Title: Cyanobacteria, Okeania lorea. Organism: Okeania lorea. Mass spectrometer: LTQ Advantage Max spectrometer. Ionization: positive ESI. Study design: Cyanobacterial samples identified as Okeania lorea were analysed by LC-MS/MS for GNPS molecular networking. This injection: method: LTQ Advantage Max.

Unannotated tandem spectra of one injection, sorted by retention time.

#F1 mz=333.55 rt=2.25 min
(318.062,58)
(315.129,40)
(310.818,19)
(303.141,62)
(300.083,66)
(287.191,21)
(274.159,82)
(265.092,35)
(230.146,100)
(186.180,29)

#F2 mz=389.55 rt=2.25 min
(372.094,25)
(371.031,95)
(368.394,15)
(361.100,15)
(358.407,16)
(343.054,18)
(338.380,19)
(273.112,15)
(246.166,100)
(143.906,15)

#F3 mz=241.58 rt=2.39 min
(234.760,22)
(232.892,35)
(226.160,28)
(224.009,16)
(223.151,100)
(217.821,55)
(213.074,25)
(208.824,16)
(201.048,18)
(198.123,19)

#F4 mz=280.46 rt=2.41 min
(275.129,29)
(270.921,18)
(263.170,16)
(262.203,22)
(259.915,13)
(257.755,100)
(256.873,88)
(234.925,13)
(217.859,14)
(194.146,29)

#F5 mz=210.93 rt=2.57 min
(198.905,100)
(193.101,98)
(189.941,46)
(187.801,40)
(175.020,51)
(169.171,28)
(167.990,28)
(165.184,66)
(141.091,54)
(109.066,33)

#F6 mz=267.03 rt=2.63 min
(261.822,3)
(261.007,6)
(256.115,3)
(252.726,4)
(249.019,14)
(243.795,100)
(243.186,22)
(238.869,18)
(227.131,3)
(136.880,3)

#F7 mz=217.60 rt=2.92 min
(205.834,13)
(198.939,23)
(194.901,100)
(190.053,14)
(188.928,32)
(186.082,21)
(175.033,15)
(173.003,15)
(166.869,69)
(146.885,14)

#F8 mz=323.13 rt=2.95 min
(316.810,9)
(315.943,5)
(311.125,5)
(305.173,15)
(304.381,6)
(299.731,100)
(293.840,19)
(276.953,27)
(230.908,7)
(187.130,13)

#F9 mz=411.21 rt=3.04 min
(405.272,8)
(392.871,19)
(389.239,8)
(382.750,100)
(381.836,44)
(379.234,17)
(374.860,16)
(365.267,28)
(315.272,8)
(304.871,34)

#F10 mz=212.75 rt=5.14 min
(195.009,34)
(193.807,49)
(185.194,24)
(181.112,18)
(179.073,48)
(177.078,100)
(164.094,41)
(163.214,20)
(143.167,20)
(68.955,27)

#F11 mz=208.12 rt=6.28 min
(199.023,38)
(189.849,67)
(184.827,100)
(181.034,16)
(180.133,20)
(166.014,16)
(149.090,13)
(135.132,16)
(132.048,9)
(130.951,7)

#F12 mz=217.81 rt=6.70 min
(208.971,25)
(200.111,28)
(199.172,72)
(194.784,100)
(190.138,24)
(176.887,82)
(173.064,35)
(155.032,54)
(146.924,32)
(130.047,23)

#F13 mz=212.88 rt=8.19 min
(201.994,12)
(195.971,11)
(194.912,100)
(177.177,44)
(167.119,13)
(163.117,15)
(141.863,17)
(111.949,12)
(96.908,22)
(82.930,56)

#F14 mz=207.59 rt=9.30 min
(191.928,21)
(189.161,100)
(184.922,65)
(180.021,20)
(171.146,18)
(165.096,65)
(151.038,77)
(127.827,19)
(118.995,28)
(104.886,49)

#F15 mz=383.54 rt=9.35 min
(366.160,15)
(365.171,100)
(347.189,25)
(325.256,16)
(311.251,14)
(295.287,23)
(268.886,16)
(246.799,12)
(225.076,25)
(195.202,9)

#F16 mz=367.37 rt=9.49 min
(350.353,7)
(349.137,100)
(331.320,9)
(291.048,7)
(282.189,4)
(281.288,16)
(253.302,11)
(235.055,6)
(195.056,6)
(136.888,5)

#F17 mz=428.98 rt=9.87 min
(420.415,27)
(410.972,100)
(410.219,62)
(406.987,51)
(390.425,24)
(386.380,27)
(385.019,21)
(383.235,21)
(364.986,41)
(363.713,18)

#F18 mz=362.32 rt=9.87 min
(354.069,33)
(353.129,33)
(345.937,19)
(345.192,100)
(344.273,80)
(333.934,19)
(319.214,19)
(305.058,42)
(241.301,21)
(164.208,36)

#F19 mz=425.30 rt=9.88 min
(415.210,11)
(407.339,100)
(406.154,10)
(405.162,14)
(393.139,9)
(389.215,48)
(381.733,9)
(367.320,10)
(365.177,7)
(298.362,9)

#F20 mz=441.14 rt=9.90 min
(423.124,15)
(422.166,19)
(409.358,4)
(405.190,100)
(394.904,6)
(383.460,4)
(382.761,6)
(379.046,4)
(329.128,4)
(296.332,4)

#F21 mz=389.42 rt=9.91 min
(372.238,18)
(371.240,100)
(353.365,23)
(331.378,19)
(313.280,16)
(295.242,12)
(275.103,37)
(273.092,32)
(257.233,30)
(217.138,52)

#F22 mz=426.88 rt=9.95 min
(417.914,35)
(417.218,28)
(409.081,72)
(408.311,100)
(397.822,24)
(395.331,46)
(390.666,27)
(383.433,23)
(363.275,26)
(347.200,20)

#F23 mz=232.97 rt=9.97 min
(229.115,21)
(223.963,21)
(221.131,47)
(215.247,100)
(205.005,38)
(197.122,24)
(174.972,25)
(149.104,32)
(133.083,34)
(130.928,38)

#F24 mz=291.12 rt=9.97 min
(273.309,100)
(255.238,15)
(237.226,11)
(222.965,5)
(217.242,6)
(202.991,7)
(185.203,5)
(160.993,7)
(149.019,11)
(131.070,7)

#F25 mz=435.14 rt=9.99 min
(417.220,50)
(416.455,12)
(405.940,3)
(403.448,4)
(397.292,4)
(376.716,5)
(375.353,100)
(374.697,16)
(357.376,11)
(351.166,4)

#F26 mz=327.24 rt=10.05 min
(309.231,100)
(291.226,58)
(274.823,8)
(273.276,10)
(268.987,13)
(259.070,10)
(250.905,21)
(246.274,9)
(233.092,13)
(212.964,11)

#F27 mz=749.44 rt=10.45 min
(731.380,13)
(679.511,11)
(651.401,14)
(496.309,7)
(495.361,33)
(440.416,11)
(439.190,100)
(437.213,38)
(405.255,15)
(277.130,43)

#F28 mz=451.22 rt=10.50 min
(433.210,100)
(422.961,20)
(422.320,10)
(421.682,20)
(420.359,10)
(414.912,6)
(405.062,44)
(391.371,29)
(373.153,10)
(335.321,10)

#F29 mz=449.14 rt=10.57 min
(431.212,19)
(419.899,4)
(412.904,5)
(403.032,18)
(391.315,3)
(389.303,32)
(369.281,5)
(367.309,100)
(366.295,3)
(349.388,8)

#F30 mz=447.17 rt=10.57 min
(437.348,4)
(429.300,13)
(428.450,6)
(411.195,4)
(390.052,4)
(389.183,64)
(387.134,10)
(367.377,100)
(365.201,18)
(348.906,3)
